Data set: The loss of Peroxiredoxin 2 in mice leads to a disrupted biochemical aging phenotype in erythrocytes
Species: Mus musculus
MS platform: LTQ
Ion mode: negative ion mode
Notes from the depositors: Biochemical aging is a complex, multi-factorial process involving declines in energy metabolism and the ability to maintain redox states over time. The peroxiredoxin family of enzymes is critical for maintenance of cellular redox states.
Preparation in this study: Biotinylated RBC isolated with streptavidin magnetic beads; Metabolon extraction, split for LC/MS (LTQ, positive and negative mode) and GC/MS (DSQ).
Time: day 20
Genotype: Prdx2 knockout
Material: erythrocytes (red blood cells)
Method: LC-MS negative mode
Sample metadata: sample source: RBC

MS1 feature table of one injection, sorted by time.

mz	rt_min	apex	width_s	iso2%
871.4	5.97	9.3e3	5	-
828.3	5.97	8.8e3	3	-
855.0	5.97	8.8e3	2	-
464.6	5.97	8.1e3	24	-
722.2	5.97	6.9e3	7	-
693.6	5.97	5.5e3	8	-
709.7	5.97	5.3e3	7	-
664.9	5.97	5.1e3	4	-
244.1	5.97	4.8e3	3	-
770.4	5.97	2.5e3	4	-
645.6	5.98	9.3e3	26	-
407.6	5.98	8.9e3	8	-
595.3	5.98	8.5e3	3	-
408.7	5.98	7.8e3	5	-
658.9	5.98	7.2e3	5	-
262.3	5.98	6.4e3	6	-
310.6	5.98	4.2e3	3	-
435.4	5.98	4.2e3	4	-
905.6	5.98	4.1e3	7	-
388.9	5.98	3.6e3	3	-
237.2	5.98	2.5e3	5	-
397.5	5.99	1.2e4	10	-
167.1	5.99	1.1e4	35	-
666.8	5.99	9.1e3	13	-
840.4	5.99	8.8e3	6	-
667.5	5.99	7.7e3	3	-
354.5	5.99	6.9e3	5	-
400.0	5.99	6.7e3	5	-
398.4	5.99	6.4e3	6	-
706.8	5.99	4.8e3	5	-
816.9	5.99	4.7e3	3	-
549.6	5.99	4.2e3	3	-
429.7	5.99	2.9e3	3	-
610.0	5.99	2.8e3	4	-
685.9	5.99	2.3e3	5	-
639.8	6.00	8.5e3	3	-
296.6	6.00	6.5e3	5	-
689.1	6.00	6.0e3	15	-
868.1	6.00	5.4e3	4	-
287.4	6.00	5.1e3	3	-
665.7	6.00	4.8e3	7	-
675.2	6.00	4.2e3	5	-
902.7	6.00	3.7e3	19	-
499.9	6.00	1.2e4	3	-
854.0	6.00	1.0e4	9	-
400.9	6.00	1.0e4	3	-
242.5	6.00	9.9e3	6	-
652.8	6.00	9.4e3	8	-
329.3	6.00	9.3e3	4	-
708.6	6.00	8.1e3	4	-
368.4	6.00	6.9e3	5	-
357.2	6.00	6.0e3	6	-
401.7	6.00	5.6e3	3	-
291.3	6.00	4.5e3	18	-
224.2	6.00	3.7e3	5	-
619.6	6.00	3.6e3	8	-
235.2	6.00	3.5e3	6	-
142.2	6.00	3.5e3	7	-
680.7	6.00	3.3e3	5	-
714.8	6.00	3.2e3	3	-
745.7	6.00	3.2e3	3	-
321.5	6.00	2.6e3	4	-
730.3	6.00	2.4e3	4	-
677.0	6.01	9.2e3	4	-
863.4	6.01	8.0e3	3	-
520.5	6.01	7.9e3	3	-
147.1	6.01	7.8e3	21	-
849.3	6.01	4.7e3	14	-
797.5	6.01	4.2e3	8	-
802.1	6.01	4.2e3	3	-
553.4	6.01	3.7e3	7	-
438.7	6.01	3.5e3	2	-
468.5	6.01	3.0e3	5	-
273.3	6.01	1.9e3	3	-
776.8	6.02	9.8e3	6	-
883.8	6.02	8.3e3	10	-
201.2	6.02	8.0e3	14	-
342.4	6.02	4.5e3	4	-
302.5	6.02	4.3e3	2	-
945.6	6.02	3.6e3	4	-
597.6	6.02	3.6e3	10	-
624.7	6.02	3.5e3	5	-
700.7	6.02	3.4e3	8	-
611.4	6.02	3.1e3	5	-
566.8	6.02	2.2e3	4	-
603.5	6.02	2.1e3	4	-
355.1	6.02	8.8e3	4	-
592.5	6.02	7.8e3	6	-
864.4	6.02	7.3e3	3	-
889.0	6.02	6.7e3	5	-
622.6	6.02	4.9e3	8	-
139.2	6.02	4.3e3	16	-
752.6	6.02	3.5e3	8	-
495.2	6.02	3.4e3	6	-
358.3	6.02	3.4e3	3	-
614.2	6.02	2.8e3	7	-
467.7	6.02	2.2e3	6	-
349.4	6.02	1.8e3	3	-
677.7	6.03	7.4e3	5	-
309.3	6.03	6.4e3	5	-
658.6	6.03	5.1e3	5	-
463.2	6.03	4.5e3	3	-
427.5	6.03	4.3e3	9	-
455.6	6.03	4.2e3	8	-
462.5	6.03	4.1e3	8	-
216.4	6.03	3.3e3	4	-
746.8	6.03	3.0e3	2	-
919.1	6.03	2.5e3	7	-
637.7	6.04	1.3e4	7	-
353.8	6.04	7.4e3	4	-
913.6	6.04	6.2e3	5	-
907.1	6.04	5.8e3	7	-
692.7	6.04	5.5e3	6	-
705.6	6.04	4.6e3	8	-
694.1	6.04	4.5e3	3	-
126.2	6.04	4.2e3	15	-
442.4	6.04	4.0e3	12	-
897.2	6.04	3.3e3	8	-
738.6	6.04	3.3e3	6	-
909.7	6.04	3.2e3	10	-
608.8	6.04	3.1e3	2	-
393.7	6.04	2.8e3	6	-
680.2	6.04	2.3e3	3	-
676.6	6.04	1.0e4	15	-
506.0	6.04	8.7e3	3	-
549.8	6.04	5.8e3	2	-
391.6	6.04	5.6e3	3	-
478.4	6.04	5.2e3	13	-
326.5	6.04	5.1e3	6	-
881.8	6.04	5.0e3	2	-
474.6	6.04	4.3e3	4	-
265.3	6.04	3.9e3	11	-
550.7	6.04	3.5e3	4	-
733.7	6.04	3.4e3	12	-
521.5	6.04	3.3e3	10	-
632.5	6.04	3.2e3	8	-
386.9	6.04	3.2e3	3	-
441.4	6.04	3.2e3	6	-
514.6	6.04	1.8e3	3	-
134.2	6.05	8.6e3	22	-
776.6	6.05	8.2e3	2	-
777.5	6.05	6.7e3	4	-
830.5	6.05	6.6e3	3	-
708.4	6.05	4.5e3	5	-
160.2	6.05	4.5e3	18	-
323.2	6.05	3.4e3	4	-
307.3	6.05	2.8e3	5	-
278.3	6.06	1.3e4	5	-
720.7	6.06	8.6e3	9	-
328.7	6.06	8.2e3	11	-
392.7	6.06	7.9e3	8	-
884.2	6.06	7.6e3	6	-
138.2	6.06	6.2e3	26	-
338.7	6.06	5.8e3	3	-
210.2	6.06	5.1e3	9	-
363.3	6.06	4.6e3	4	-
374.2	6.06	4.6e3	8	-
628.9	6.06	4.3e3	3	-
305.4	6.06	3.9e3	9	-
422.4	6.06	3.6e3	11	-
413.3	6.06	3.4e3	7	-
896.0	6.06	3.4e3	4	-
814.4	6.06	3.3e3	5	-
140.2	6.06	2.9e3	5	-
434.4	6.06	2.8e3	8	-
625.5	6.06	2.8e3	3	-
584.4	6.06	2.7e3	6	-
535.8	6.06	2.4e3	3	-
451.5	6.06	1.9e3	3	-
609.7	6.06	1.9e3	3	-
261.3	6.07	1.3e4	3	-
211.2	6.07	8.4e3	18	-
264.3	6.07	7.3e3	11	-
664.6	6.07	6.6e3	5	-
667.5	6.07	5.1e3	4	-
669.3	6.07	4.9e3	3	-
479.3	6.07	4.9e3	5	-
208.1	6.07	4.5e3	13	-
221.2	6.07	4.4e3	7	-
381.3	6.07	4.4e3	2	-
377.5	6.07	2.6e3	3	-
523.5	6.07	1.6e3	5	-
564.6	6.07	8.7e3	10	-
723.5	6.07	7.5e3	8	-
815.8	6.07	6.4e3	6	-
574.6	6.07	5.3e3	4	-
416.1	6.07	3.4e3	7	-
494.5	6.07	1.8e3	5	-
438.0	6.07	1.6e3	2	-
690.5	6.08	1.1e4	17	-
182.2	6.08	9.7e3	43	-
677.4	6.08	9.6e3	10	-
776.9	6.08	7.6e3	8	-
203.1	6.08	5.5e3	23	-
582.0	6.08	4.4e3	2	-
575.6	6.08	4.2e3	3	-
578.7	6.08	1.8e3	4	-
353.2	6.09	1.1e4	6	-
666.8	6.09	7.5e3	2	-
206.3	6.09	5.8e3	2	-
383.3	6.09	3.6e3	13	-
891.8	6.09	3.6e3	8	-
513.3	6.09	3.4e3	7	-
412.3	6.09	3.3e3	3	-
204.3	6.09	3.1e3	12	-
302.7	6.09	2.7e3	4	-
845.4	6.09	1.0e4	13	-
230.1	6.09	8.4e3	5	-
463.6	6.09	7.3e3	16	-
675.7	6.09	7.1e3	3	-
162.1	6.09	6.1e3	6	-
694.7	6.09	5.9e3	5	-
148.2	6.09	5.5e3	38	-
715.5	6.09	4.9e3	5	-
202.2	6.09	4.7e3	9	-
193.2	6.09	4.6e3	10	-
803.5	6.09	4.6e3	8	-
222.2	6.09	4.0e3	21	-
566.7	6.09	3.7e3	4	-
596.8	6.09	3.5e3	11	-
365.3	6.09	3.2e3	14	-
753.4	6.09	2.5e3	4	-
396.2	6.10	1.1e4	2	-
689.8	6.10	1.1e4	16	-
787.5	6.10	9.4e3	10	-
395.3	6.10	9.1e3	8	-
804.6	6.10	7.4e3	4	-
354.9	6.10	7.0e3	8	-
415.2	6.10	6.9e3	7	-
840.3	6.10	6.1e3	4	-
879.4	6.10	5.9e3	3	-
796.3	6.10	5.8e3	6	-
817.3	6.10	5.3e3	2	-
408.3	6.10	4.1e3	4	-
587.2	6.10	3.3e3	2	-
680.7	6.10	3.0e3	2	-
930.1	6.10	3.0e3	9	-
431.3	6.10	2.9e3	3	-
543.0	6.10	2.8e3	5	-
119.1	6.11	1.1e4	48	-
678.2	6.11	7.7e3	4	-
616.5	6.11	7.2e3	2	-
744.5	6.11	4.7e3	11	-
611.0	6.11	4.4e3	4	-
357.4	6.11	4.1e3	4	-
562.5	6.11	3.6e3	11	-
897.9	6.11	3.3e3	5	-
361.4	6.11	3.0e3	11	-
829.3	6.11	1.9e3	5	-
426.3	6.11	1.8e3	4	-
131.2	6.11	9.6e3	10	-
667.9	6.11	9.5e3	8	-
866.1	6.11	7.5e3	8	-
443.1	6.11	6.5e3	4	-
354.4	6.11	6.2e3	11	-
622.6	6.11	5.4e3	5	-
401.0	6.11	4.0e3	3	-
724.0	6.11	3.8e3	3	-
366.7	6.11	3.0e3	5	-
321.4	6.11	2.6e3	7	-
822.3	6.12	1.1e4	13	-
381.4	6.12	9.9e3	7	-
242.6	6.12	8.4e3	2	-
327.4	6.12	6.8e3	6	-
270.4	6.12	6.4e3	12	-
840.8	6.12	5.8e3	4	-
154.2	6.12	5.3e3	17	-
276.2	6.12	5.2e3	5	-
294.3	6.12	3.9e3	4	-
902.6	6.12	3.5e3	11	-
424.4	6.12	3.1e3	9	-
908.2	6.12	2.4e3	7	-
879.9	6.13	9.9e3	10	-
691.1	6.13	9.2e3	11	-
778.3	6.13	8.3e3	2	-
816.0	6.13	7.4e3	8	-
844.2	6.13	7.2e3	12	-
212.2	6.13	7.1e3	7	-
714.6	6.13	6.6e3	8	-
620.7	6.13	6.5e3	8	-
249.3	6.13	6.4e3	9	-
889.6	6.13	5.4e3	8	-
280.4	6.13	5.2e3	9	-
708.2	6.13	5.1e3	2	-
731.8	6.13	4.4e3	6	-
461.5	6.13	4.3e3	10	-
238.3	6.13	3.7e3	6	-
247.1	6.13	3.3e3	7	-
156.2	6.13	3.1e3	3	-
240.2	6.13	3.0e3	11	-
234.2	6.13	2.7e3	6	-
763.4	6.14	1.0e4	12	-
152.2	6.14	8.0e3	30	-
375.1	6.14	6.5e3	5	-
257.3	6.14	6.4e3	22	-
867.2	6.14	4.7e3	12	-
565.6	6.14	4.6e3	6	-
416.4	6.14	4.5e3	3	-
239.2	6.14	4.5e3	13	-
130.2	6.14	4.0e3	15	-
749.1	6.14	3.4e3	3	-
216.3	6.14	2.8e3	6	-
451.5	6.14	2.8e3	3	-
386.8	6.14	2.7e3	3	-
813.3	6.14	2.4e3	4	-
349.4	6.14	2.2e3	3	-
505.7	6.14	9.1e3	10	-
618.6	6.14	7.7e3	4	-
653.8	6.14	6.5e3	10	-
418.5	6.14	6.3e3	10	-
775.5	6.14	4.8e3	5	-
244.1	6.14	4.5e3	6	-
342.5	6.14	3.4e3	3	-
275.0	6.14	3.1e3	6	-
896.4	6.14	2.7e3	7	-
702.8	6.14	2.6e3	4	-
536.4	6.14	2.5e3	4	-
495.4	6.14	2.4e3	3	-
287.5	6.14	2.2e3	4	-
754.6	6.14	2.2e3	6	-
337.4	6.14	2.2e3	3	-
506.6	6.15	1.2e4	21	-
823.3	6.15	6.7e3	7	-
850.3	6.15	6.2e3	2	-
455.1	6.15	3.8e3	3	-
508.7	6.15	3.5e3	11	-
716.6	6.15	3.3e3	4	-
656.1	6.15	3.2e3	3	-
272.3	6.15	2.7e3	12	-
463.0	6.15	2.7e3	2	-
745.6	6.15	2.6e3	9	-
420.4	6.16	1.0e4	12	-
392.4	6.16	8.1e3	11	-
721.6	6.16	6.7e3	9	-
111.1	6.16	6.5e3	8	-
373.9	6.16	5.7e3	3	-
679.6	6.16	4.9e3	6	-
310.5	6.16	3.5e3	5	-
504.8	6.16	3.4e3	3	-
489.5	6.16	3.4e3	3	-
246.2	6.16	3.0e3	3	-
843.2	6.16	2.9e3	3	-
274.5	6.16	2.9e3	6	-
681.8	6.16	2.8e3	4	-
911.7	6.16	2.7e3	3	-
433.3	6.16	2.4e3	9	-
292.5	6.16	2.3e3	6	-
549.6	6.16	2.1e3	6	-
398.5	6.16	1.0e4	4	-
658.9	6.16	9.6e3	9	-
805.2	6.16	7.8e3	7	-
692.4	6.16	7.8e3	15	-
421.4	6.16	6.2e3	5	-
882.1	6.16	4.7e3	6	-
864.0	6.16	4.2e3	4	-
412.7	6.16	3.7e3	7	-
803.0	6.16	3.7e3	5	-
302.5	6.16	2.9e3	6	-
890.3	6.16	2.0e3	9	-
691.4	6.17	1.1e4	3	-
678.1	6.17	9.1e3	2	-
806.3	6.17	6.7e3	4	-
688.5	6.17	5.5e3	13	-
610.6	6.17	4.9e3	9	-
226.3	6.17	4.5e3	4	-
856.6	6.17	4.5e3	8	-
801.9	6.17	4.3e3	3	-
904.6	6.17	4.2e3	4	-
818.2	6.17	4.2e3	8	-
749.6	6.17	4.2e3	2	-
384.5	6.17	3.2e3	3	-
236.3	6.17	2.1e3	11	-
857.8	6.18	1.2e4	3	-
691.9	6.18	1.2e4	7	-
329.2	6.18	1.0e4	6	-
842.3	6.18	5.1e3	4	-
829.7	6.18	4.9e3	6	-
869.1	6.18	4.6e3	4	-
706.6	6.18	4.5e3	3	-
798.4	6.18	4.5e3	5	-
196.1	6.18	3.7e3	6	-
593.6	6.18	3.6e3	4	-
453.3	6.18	3.3e3	3	-
380.3	6.18	1.5e3	6	-
667.2	6.19	7.8e3	2	-
505.4	6.19	7.0e3	3	-
676.2	6.19	6.4e3	5	-
180.1	6.19	5.8e3	39	-
748.8	6.19	5.8e3	4	-
393.1	6.19	5.5e3	4	-
520.3	6.19	5.3e3	4	-
883.3	6.19	4.8e3	10	-
707.2	6.19	4.2e3	7	-
655.7	6.19	3.8e3	3	-
237.2	6.19	2.9e3	12	-
624.8	6.19	2.6e3	7	-
684.0	6.19	2.5e3	5	-
224.2	6.19	2.4e3	8	-
630.7	6.19	9.3e3	4	-
638.1	6.19	8.7e3	5	-
